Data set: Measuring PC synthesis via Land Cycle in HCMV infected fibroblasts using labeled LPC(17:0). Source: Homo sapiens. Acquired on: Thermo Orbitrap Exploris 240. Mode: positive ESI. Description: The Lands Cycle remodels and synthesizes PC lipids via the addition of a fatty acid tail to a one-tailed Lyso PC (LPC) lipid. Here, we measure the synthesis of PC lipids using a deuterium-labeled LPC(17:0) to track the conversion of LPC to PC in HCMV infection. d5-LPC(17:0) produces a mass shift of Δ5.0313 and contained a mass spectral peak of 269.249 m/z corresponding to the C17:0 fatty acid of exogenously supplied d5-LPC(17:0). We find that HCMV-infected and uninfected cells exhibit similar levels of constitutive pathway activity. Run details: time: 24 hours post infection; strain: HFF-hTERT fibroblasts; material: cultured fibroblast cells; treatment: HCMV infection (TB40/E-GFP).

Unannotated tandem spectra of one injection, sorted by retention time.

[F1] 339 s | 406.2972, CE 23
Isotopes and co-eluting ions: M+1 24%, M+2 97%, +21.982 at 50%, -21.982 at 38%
# big peaks [above 33% of base peak]
406.2971
# small peaks [below 8%]
228.9630 / 269.4244 / 262.6647 / 102.8255 / 60.2032 / 263.3035 / 100.6167

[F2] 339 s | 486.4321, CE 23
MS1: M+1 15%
# big peaks [above 33% of base peak]
88.9783 / 429.2750 / 228.9700 / 87.9816 / 65.9336 / 469.1852 / 378.2839 / 340.4191

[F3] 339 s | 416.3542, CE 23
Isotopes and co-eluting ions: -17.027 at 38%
# big peaks [above 33% of base peak]
228.9707 / 228.9583 / 77.0497 / 218.0564

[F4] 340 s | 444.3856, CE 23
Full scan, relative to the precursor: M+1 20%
# big peaks [above 33% of base peak]
324.2296 / 398.2664 / 342.2399 / 359.0272
# mid-size peaks [8-33%]
153.0121 / 228.9627 / 76.9148 / 417.2761 / 228.9766 / 97.8651

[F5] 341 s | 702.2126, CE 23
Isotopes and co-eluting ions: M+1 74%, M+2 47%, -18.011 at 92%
# big peaks [above 33% of base peak]
184.0728 / 355.0705 / 228.9620
# mid-size peaks [8-33%]
371.1012 / 297.2191 / 387.0009

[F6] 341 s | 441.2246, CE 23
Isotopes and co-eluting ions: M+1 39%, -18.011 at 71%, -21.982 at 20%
# big peaks [above 33% of base peak]
441.2242
# small peaks [below 8%]
277.0828 / 317.0769 / 292.0444 / 287.8972 / 254.0168 / 129.1026 / 54.0108

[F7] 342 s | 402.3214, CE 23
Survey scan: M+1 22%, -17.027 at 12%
# big peaks [above 33% of base peak]
228.9631 / 384.3358 / 142.0924 / 318.0139 / 57.8895 / 327.8694 / 57.9445

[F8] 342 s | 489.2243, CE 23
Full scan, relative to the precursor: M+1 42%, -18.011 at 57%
# big peaks [above 33% of base peak]
489.2253
# small peaks [below 8%]
433.2501 / 400.9854 / 202.0658 / 80.9480 / 377.1888 / 263.9661 / 400.9558 / 410.9167 / 322.3969

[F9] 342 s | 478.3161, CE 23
# big peaks [above 33% of base peak]
195.0339 / 148.1398 / 327.9980 / 178.9203 / 306.3598 / 99.0630 / 115.9880 / 156.1893

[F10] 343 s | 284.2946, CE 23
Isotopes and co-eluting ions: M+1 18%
# big peaks [above 33% of base peak]
284.2945

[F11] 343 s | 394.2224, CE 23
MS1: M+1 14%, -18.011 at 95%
# big peaks [above 33% of base peak]
228.9634 / 371.7254 / 75.9247 / 152.8430 / 67.8865 / 308.9160

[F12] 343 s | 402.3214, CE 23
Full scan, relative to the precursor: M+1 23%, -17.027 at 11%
# big peaks [above 33% of base peak]
56.9902 / 86.2135 / 78.2675 / 75.3970 / 62.9354 / 56.6290 / 191.0097

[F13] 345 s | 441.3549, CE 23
# big peaks [above 33% of base peak]
441.3547
# small peaks [below 8%]
386.7553 / 129.0214 / 228.9671

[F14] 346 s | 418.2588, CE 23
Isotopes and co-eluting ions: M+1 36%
# big peaks [above 33% of base peak]
155.8924 / 99.1201 / 86.9968 / 78.9029 / 392.0928 / 136.0003

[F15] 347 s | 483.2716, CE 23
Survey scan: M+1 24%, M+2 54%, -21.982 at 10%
# big peaks [above 33% of base peak]
333.7790 / 133.0857 / 79.9100 / 132.1395 / 66.8980 / 170.8266 / 449.5053

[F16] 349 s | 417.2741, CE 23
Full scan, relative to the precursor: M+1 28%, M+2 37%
# big peaks [above 33% of base peak]
202.0659 / 202.0891 / 228.9641 / 89.9602 / 229.9406 / 250.2651 / 133.9771

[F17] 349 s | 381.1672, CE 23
# big peaks [above 33% of base peak]
381.1669
# small peaks [below 8%]
228.9642 / 202.0657 / 102.0983 / 218.9501 / 231.2664 / 278.0710

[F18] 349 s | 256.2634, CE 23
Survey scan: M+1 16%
# big peaks [above 33% of base peak]
256.2632

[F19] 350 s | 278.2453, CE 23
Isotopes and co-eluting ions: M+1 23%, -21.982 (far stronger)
# big peaks [above 33% of base peak]
278.2448
# mid-size peaks [8-33%]
149.0234 / 202.0657 / 156.0706 / 62.0585 / 140.0208

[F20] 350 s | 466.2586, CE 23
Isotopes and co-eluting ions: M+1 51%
# big peaks [above 33% of base peak]
228.9670 / 202.0890 / 265.0650 / 185.8583 / 76.9317 / 125.9905 / 192.0642

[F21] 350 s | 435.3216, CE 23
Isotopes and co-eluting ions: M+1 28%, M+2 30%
# big peaks [above 33% of base peak]
202.0891 / 228.9706 / 143.1335 / 122.1474 / 97.9860 / 67.0625 / 114.1340

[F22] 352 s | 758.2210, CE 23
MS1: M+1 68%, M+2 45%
# big peaks [above 33% of base peak]
299.0616 / 184.0733 / 429.0882 / 281.0507 / 415.0364 / 503.1080 / 359.0285 / 355.0699
# mid-size peaks [8-33%]
341.0181 / 221.0845

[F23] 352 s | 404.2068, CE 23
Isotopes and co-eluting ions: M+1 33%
# big peaks [above 33% of base peak]
228.9639 / 226.4496 / 145.6254 / 363.4657 / 80.7508 / 63.2210 / 402.6202 / 55.2744 / 82.1377 / 145.8001

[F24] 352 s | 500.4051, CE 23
# big peaks [above 33% of base peak]
476.4018
# mid-size peaks [8-33%]
458.3931 / 146.9316 / 445.3045 / 111.1013 / 409.0641 / 160.9185 / 146.1579 / 169.9174

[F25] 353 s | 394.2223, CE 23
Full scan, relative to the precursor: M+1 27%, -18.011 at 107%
# big peaks [above 33% of base peak]
228.9629 / 228.9758 / 131.9793
# mid-size peaks [8-33%]
74.9381 / 185.2160 / 188.0323 / 184.1911 / 91.8671

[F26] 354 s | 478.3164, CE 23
# big peaks [above 33% of base peak]
65.9853 / 133.7897 / 249.6596 / 51.5336 / 61.1101 / 64.5060 / 55.1490 / 74.4958 / 311.0389 / 231.1629

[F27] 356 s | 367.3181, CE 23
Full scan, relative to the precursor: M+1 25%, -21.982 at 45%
# big peaks [above 33% of base peak]
367.3180

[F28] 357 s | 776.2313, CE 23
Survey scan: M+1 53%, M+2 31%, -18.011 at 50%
# big peaks [above 33% of base peak]
184.0732 / 355.0696 / 371.1011 / 429.0887
# mid-size peaks [8-33%]
359.0291 / 299.0622 / 223.0639 / 297.0825 / 503.1075 / 445.1203

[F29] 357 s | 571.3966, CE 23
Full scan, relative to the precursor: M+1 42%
# big peaks [above 33% of base peak]
571.3964
# small peaks [below 8%]
228.9597 / 69.0971

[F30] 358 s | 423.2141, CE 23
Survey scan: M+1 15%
# big peaks [above 33% of base peak]
423.2137
# small peaks [below 8%]
228.9655 / 133.0855 / 348.0898 / 405.7247

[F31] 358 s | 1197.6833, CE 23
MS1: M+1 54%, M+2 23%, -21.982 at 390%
# big peaks [above 33% of base peak]
1197.6825
# mid-size peaks [8-33%]
1179.6725 / 884.6060 / 336.0663
# small peaks [below 8%]
1180.6715 / 885.6099

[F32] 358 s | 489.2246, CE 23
# big peaks [above 33% of base peak]
489.2255 / 433.2503 / 377.1877
# small peaks [below 8%]
377.2168

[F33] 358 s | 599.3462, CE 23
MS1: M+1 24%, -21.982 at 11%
# big peaks [above 33% of base peak]
599.3441 / 314.0840
# mid-size peaks [8-33%]
590.3394 / 590.8415 / 228.9669 / 264.2675
# small peaks [below 8%]
203.0826 / 571.9250 / 212.9530 / 275.2558

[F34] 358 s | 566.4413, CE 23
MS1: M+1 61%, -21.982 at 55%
# big peaks [above 33% of base peak]
566.4329 / 328.2433
# mid-size peaks [8-33%]
101.9846 / 131.8320 / 145.9424

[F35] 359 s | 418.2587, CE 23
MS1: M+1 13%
# big peaks [above 33% of base peak]
96.0394 / 129.8329 / 140.0347 / 127.8878

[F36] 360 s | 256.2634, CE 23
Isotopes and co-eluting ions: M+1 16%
# big peaks [above 33% of base peak]
256.2632

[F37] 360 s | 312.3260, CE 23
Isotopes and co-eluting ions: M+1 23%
# big peaks [above 33% of base peak]
312.3260
# small peaks [below 8%]
311.9881

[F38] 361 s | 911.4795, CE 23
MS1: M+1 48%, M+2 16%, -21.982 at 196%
# big peaks [above 33% of base peak]
911.4785
# small peaks [below 8%]
117.0909 / 175.1326 / 233.1746 / 509.2042 / 527.2128 / 599.4355 / 228.9633 / 291.2159 / 183.9936

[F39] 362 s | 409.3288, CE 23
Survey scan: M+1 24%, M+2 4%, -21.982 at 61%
# big peaks [above 33% of base peak]
409.3289
# small peaks [below 8%]
228.9625 / 93.9073 / 160.9464

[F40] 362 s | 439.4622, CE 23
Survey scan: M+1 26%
# big peaks [above 33% of base peak]
316.2820 / 56.0838 / 138.9477 / 259.2312 / 204.8065

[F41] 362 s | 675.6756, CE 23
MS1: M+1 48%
# big peaks [above 33% of base peak]
184.0733 / 338.3419 / 228.9628
# mid-size peaks [8-33%]
411.0868 / 321.3163 / 199.0965 / 114.9800 / 219.2256 / 624.4170

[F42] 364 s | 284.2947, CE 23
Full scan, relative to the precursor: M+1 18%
# big peaks [above 33% of base peak]
284.2944

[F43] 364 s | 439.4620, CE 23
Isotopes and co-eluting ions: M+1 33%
# big peaks [above 33% of base peak]
228.9644 / 214.0583 / 97.9401 / 58.0878 / 79.0006 / 143.1876 / 130.0445

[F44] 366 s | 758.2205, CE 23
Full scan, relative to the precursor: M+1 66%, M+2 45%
# big peaks [above 33% of base peak]
299.0614 / 184.0733 / 429.0885 / 503.1071 / 355.0702 / 415.0368 / 281.0508 / 359.0288
# mid-size peaks [8-33%]
341.0176 / 221.0848

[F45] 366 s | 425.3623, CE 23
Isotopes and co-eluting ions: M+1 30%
# big peaks [above 33% of base peak]
425.3650
# mid-size peaks [8-33%]
155.1430 / 81.0698
# small peaks [below 8%]
127.1117 / 57.0699 / 183.1741 / 71.0854 / 95.0854 / 85.1012 / 99.0806

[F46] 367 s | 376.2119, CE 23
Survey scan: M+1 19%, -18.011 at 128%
# big peaks [above 33% of base peak]
228.9602 / 98.0405 / 124.1095 / 84.1038 / 356.9577

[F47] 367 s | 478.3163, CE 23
# big peaks [above 33% of base peak]
202.0890 / 228.9666 / 213.8213 / 299.8729 / 60.9972 / 162.8722

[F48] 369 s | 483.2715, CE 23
# big peaks [above 33% of base peak]
228.9638 / 202.0890 / 467.3585 / 469.3496 / 197.2539

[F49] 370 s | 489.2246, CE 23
# big peaks [above 33% of base peak]
489.2256 / 433.2498 / 377.1876

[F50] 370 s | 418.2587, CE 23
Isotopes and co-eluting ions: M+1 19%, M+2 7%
# big peaks [above 33% of base peak]
216.2302 / 204.9061 / 55.0382

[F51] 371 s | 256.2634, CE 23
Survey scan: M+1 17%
# big peaks [above 33% of base peak]
256.2631

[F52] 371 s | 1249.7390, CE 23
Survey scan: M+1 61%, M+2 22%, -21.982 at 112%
# big peaks [above 33% of base peak]
1249.7389
# small peaks [below 8%]
884.6005

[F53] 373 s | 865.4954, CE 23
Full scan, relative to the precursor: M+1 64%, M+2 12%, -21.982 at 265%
# big peaks [above 33% of base peak]
865.4946
# small peaks [below 8%]
463.2195 / 228.9596 / 509.2032

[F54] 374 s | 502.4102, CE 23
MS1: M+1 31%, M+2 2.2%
# big peaks [above 33% of base peak]
202.0780 / 299.0619 / 149.0449 / 281.0519 / 415.0358
# mid-size peaks [8-33%]
228.9646 / 167.0555 / 221.8324 / 416.0367 / 471.4041

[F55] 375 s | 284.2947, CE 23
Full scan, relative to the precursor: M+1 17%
# big peaks [above 33% of base peak]
284.2945
# small peaks [below 8%]
202.0776

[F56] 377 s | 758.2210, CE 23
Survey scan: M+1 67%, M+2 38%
# big peaks [above 33% of base peak]
299.0616 / 429.0888 / 355.0699 / 503.1069 / 281.0509 / 415.0359 / 359.0282 / 184.0732
# mid-size peaks [8-33%]
221.0849 / 239.0953

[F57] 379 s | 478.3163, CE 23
# big peaks [above 33% of base peak]
288.0698 / 186.1965 / 103.0303 / 140.1714 / 183.8502 / 177.0968

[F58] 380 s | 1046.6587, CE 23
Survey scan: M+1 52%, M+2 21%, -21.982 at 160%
# big peaks [above 33% of base peak]
1046.6575
# small peaks [below 8%]
884.6004

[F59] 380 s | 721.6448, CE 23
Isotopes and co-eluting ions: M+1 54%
# big peaks [above 33% of base peak]
721.6439
# mid-size peaks [8-33%]
184.0732
# small peaks [below 8%]
380.3156 / 439.3885 / 467.3589

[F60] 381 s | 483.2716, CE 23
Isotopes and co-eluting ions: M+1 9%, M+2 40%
# big peaks [above 33% of base peak]
228.9603
# mid-size peaks [8-33%]
98.9189 / 467.3550 / 432.5120 / 364.8446 / 250.1728 / 92.8702 / 56.9185 / 159.8634

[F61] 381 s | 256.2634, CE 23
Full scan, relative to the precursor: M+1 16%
# big peaks [above 33% of base peak]
256.2632

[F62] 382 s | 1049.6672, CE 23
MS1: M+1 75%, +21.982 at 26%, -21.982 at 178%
# big peaks [above 33% of base peak]
520.5085 / 264.2687 / 502.4978
# mid-size peaks [8-33%]
1032.6635 / 228.9666 / 202.0890 / 682.5563 / 142.8308 / 309.3401

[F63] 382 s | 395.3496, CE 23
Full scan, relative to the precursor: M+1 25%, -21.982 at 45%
# big peaks [above 33% of base peak]
395.3493
# small peaks [below 8%]
228.9723 / 202.0656 / 330.7892 / 297.9464 / 244.0544

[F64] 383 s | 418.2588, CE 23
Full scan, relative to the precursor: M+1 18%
# big peaks [above 33% of base peak]
228.9641 / 317.2397 / 70.9037 / 101.8638 / 78.8921 / 132.0866

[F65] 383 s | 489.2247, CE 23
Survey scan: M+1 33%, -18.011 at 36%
# big peaks [above 33% of base peak]
489.2251
# small peaks [below 8%]
433.2492 / 377.1876 / 354.7619 / 441.9588 / 325.2878 / 201.1541 / 197.8353 / 361.4473 / 446.2055

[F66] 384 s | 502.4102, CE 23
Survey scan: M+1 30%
# big peaks [above 33% of base peak]
299.0620 / 228.9689 / 415.0373 / 281.0513 / 112.9033 / 284.2123 / 131.0546 / 271.1144

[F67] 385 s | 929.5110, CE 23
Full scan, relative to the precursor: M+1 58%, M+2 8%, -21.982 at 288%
# big peaks [above 33% of base peak]
929.5106
# mid-size peaks [8-33%]
286.9901
# small peaks [below 8%]
228.9685 / 625.2744 / 287.0106

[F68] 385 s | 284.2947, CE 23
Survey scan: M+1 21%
# big peaks [above 33% of base peak]
284.2946

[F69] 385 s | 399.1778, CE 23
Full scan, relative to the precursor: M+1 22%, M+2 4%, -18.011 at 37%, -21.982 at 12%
# big peaks [above 33% of base peak]
399.1775
# small peaks [below 8%]
134.1175 / 116.1070 / 381.3555 / 228.9671 / 380.3524 / 81.0701 / 275.1193 / 93.9058 / 196.9298

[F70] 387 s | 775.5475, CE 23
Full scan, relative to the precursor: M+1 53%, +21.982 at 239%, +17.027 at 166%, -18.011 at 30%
# big peaks [above 33% of base peak]
184.0732
# mid-size peaks [8-33%]
339.2896 / 716.4336 / 592.4441 / 228.9727 / 228.9587 / 740.3675 / 683.2106 / 475.9714 / 200.7968

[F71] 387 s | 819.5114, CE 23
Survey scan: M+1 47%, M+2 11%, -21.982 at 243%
# big peaks [above 33% of base peak]
819.5104
# small peaks [below 8%]
481.2308 / 184.0735

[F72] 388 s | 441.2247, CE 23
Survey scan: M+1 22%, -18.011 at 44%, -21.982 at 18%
# big peaks [above 33% of base peak]
441.2243
# small peaks [below 8%]
228.9623 / 139.8537

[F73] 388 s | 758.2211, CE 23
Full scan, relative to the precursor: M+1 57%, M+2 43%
# big peaks [above 33% of base peak]
299.0615 / 429.0878 / 503.1068 / 415.0370 / 281.0509 / 355.0698
# mid-size peaks [8-33%]
359.0278 / 184.0732 / 239.0955 / 221.0849

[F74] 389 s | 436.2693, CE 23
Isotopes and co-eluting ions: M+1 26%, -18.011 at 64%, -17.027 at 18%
# big peaks [above 33% of base peak]
96.8809 / 67.8919 / 274.8468 / 143.9962 / 337.1162 / 377.3165 / 173.0520 / 415.7300 / 196.9084 / 91.9587

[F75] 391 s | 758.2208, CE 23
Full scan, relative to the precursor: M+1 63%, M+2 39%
# big peaks [above 33% of base peak]
299.0618 / 184.0734 / 202.0779 / 300.0625 / 504.1086 / 430.0894 / 355.0698 / 356.0713
# mid-size peaks [8-33%]
359.0291 / 281.0520

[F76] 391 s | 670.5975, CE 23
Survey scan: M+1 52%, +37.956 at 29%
# big peaks [above 33% of base peak]
228.9594 / 228.9742 / 202.0002 / 203.0811 / 411.1371 / 196.8000 / 525.9216 / 111.1355

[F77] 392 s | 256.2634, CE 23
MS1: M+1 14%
# big peaks [above 33% of base peak]
256.2632

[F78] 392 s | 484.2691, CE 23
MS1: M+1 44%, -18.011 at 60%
# big peaks [above 33% of base peak]
484.2746
# mid-size peaks [8-33%]
228.9666
# small peaks [below 8%]
93.0397 / 350.3130 / 195.0388

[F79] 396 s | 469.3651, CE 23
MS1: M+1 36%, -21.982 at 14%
# big peaks [above 33% of base peak]
469.3654
# small peaks [below 8%]
180.9529 / 224.8397 / 151.0442

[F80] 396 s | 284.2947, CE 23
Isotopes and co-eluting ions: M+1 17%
# big peaks [above 33% of base peak]
284.2945

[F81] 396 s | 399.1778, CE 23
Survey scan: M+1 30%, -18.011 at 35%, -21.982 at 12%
# big peaks [above 33% of base peak]
399.1774
# small peaks [below 8%]
134.1174 / 228.9639 / 380.3531 / 381.3559 / 81.0698 / 116.1068 / 323.2920 / 53.9363 / 216.9665

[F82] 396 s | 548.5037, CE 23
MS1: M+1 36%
# big peaks [above 33% of base peak]
202.0659 / 228.9706 / 451.8159 / 357.1704 / 340.9428 / 215.9571 / 463.2804 / 166.9983 / 260.2696

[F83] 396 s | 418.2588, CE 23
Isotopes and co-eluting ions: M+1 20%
# big peaks [above 33% of base peak]
53.9144 / 144.0531 / 134.8218

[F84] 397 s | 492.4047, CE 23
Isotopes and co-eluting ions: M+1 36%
# big peaks [above 33% of base peak]
135.0806 / 202.0889 / 228.9652 / 58.9032 / 119.9730 / 357.2210 / 330.9853 / 133.8867 / 276.1466 / 91.0476

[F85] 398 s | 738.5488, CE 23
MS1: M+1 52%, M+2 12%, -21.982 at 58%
# big peaks [above 33% of base peak]
738.5486
# small peaks [below 8%]
184.0733 / 679.4312 / 555.4373 / 202.0890 / 697.8013 / 681.5603 / 228.9653 / 226.1774

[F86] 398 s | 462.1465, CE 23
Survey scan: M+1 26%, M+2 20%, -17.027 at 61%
# big peaks [above 33% of base peak]
228.9616
# mid-size peaks [8-33%]
265.9044 / 100.0150 / 318.2258 / 236.2983 / 55.0089 / 169.1794

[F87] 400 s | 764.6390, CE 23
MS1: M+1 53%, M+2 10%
# big peaks [above 33% of base peak]
764.6381
# small peaks [below 8%]
500.3942 / 184.0734 / 482.3840 / 623.5003 / 721.4738 / 102.1278

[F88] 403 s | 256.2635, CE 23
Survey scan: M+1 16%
# big peaks [above 33% of base peak]
256.2632

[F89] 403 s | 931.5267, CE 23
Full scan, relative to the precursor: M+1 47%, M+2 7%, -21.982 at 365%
# big peaks [above 33% of base peak]
931.5264
# mid-size peaks [8-33%]
286.9901

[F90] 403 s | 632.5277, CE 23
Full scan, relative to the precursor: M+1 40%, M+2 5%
# big peaks [above 33% of base peak]
102.1280 / 531.4069 / 105.0005 / 238.1031 / 117.8838 / 81.8974 / 388.2331 / 151.9635 / 450.3406 / 76.9384

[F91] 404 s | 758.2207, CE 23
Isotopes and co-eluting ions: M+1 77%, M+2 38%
# big peaks [above 33% of base peak]
184.0733 / 299.0615 / 429.0881 / 503.1071 / 415.0366 / 281.0509 / 355.0698
# mid-size peaks [8-33%]
359.0286 / 185.0766 / 221.0849

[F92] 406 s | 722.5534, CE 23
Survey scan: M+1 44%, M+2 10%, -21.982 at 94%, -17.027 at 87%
# big peaks [above 33% of base peak]
722.5521
# small peaks [below 8%]
184.0732 / 693.0105 / 693.5121 / 520.5082

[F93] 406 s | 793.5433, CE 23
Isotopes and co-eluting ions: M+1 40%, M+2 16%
# big peaks [above 33% of base peak]
725.5560 / 666.4825
# mid-size peaks [8-33%]
184.0734
# small peaks [below 8%]
793.5441 / 542.4908

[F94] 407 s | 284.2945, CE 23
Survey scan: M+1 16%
# big peaks [above 33% of base peak]
284.2945

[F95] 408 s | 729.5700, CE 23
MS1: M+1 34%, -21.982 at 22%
# big peaks [above 33% of base peak]
711.5599 / 184.0732
# small peaks [below 8%]
729.5684 / 670.4964

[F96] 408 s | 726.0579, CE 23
# big peaks [above 33% of base peak]
666.4820 / 667.4854
# mid-size peaks [8-33%]
542.4900 / 543.4934
# small peaks [below 8%]
86.0964

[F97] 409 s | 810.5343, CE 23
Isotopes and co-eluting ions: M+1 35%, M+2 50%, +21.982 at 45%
# big peaks [above 33% of base peak]
725.5556 / 666.4821
# mid-size peaks [8-33%]
184.0733 / 207.9982 / 625.5172
# small peaks [below 8%]
726.5585

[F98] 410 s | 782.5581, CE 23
# big peaks [above 33% of base peak]
725.5555 / 666.4823
# mid-size peaks [8-33%]
184.0733
# small peaks [below 8%]
207.9980 / 185.0769 / 542.4910 / 726.5594 / 86.0964

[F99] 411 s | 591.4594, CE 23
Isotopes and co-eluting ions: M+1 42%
# big peaks [above 33% of base peak]
591.4584

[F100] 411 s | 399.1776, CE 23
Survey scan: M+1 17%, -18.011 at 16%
# big peaks [above 33% of base peak]
399.1776
# small peaks [below 8%]
134.1174 / 57.0699 / 81.0698 / 116.1069 / 155.1434 / 128.1151 / 127.1119 / 380.3518 / 381.3559
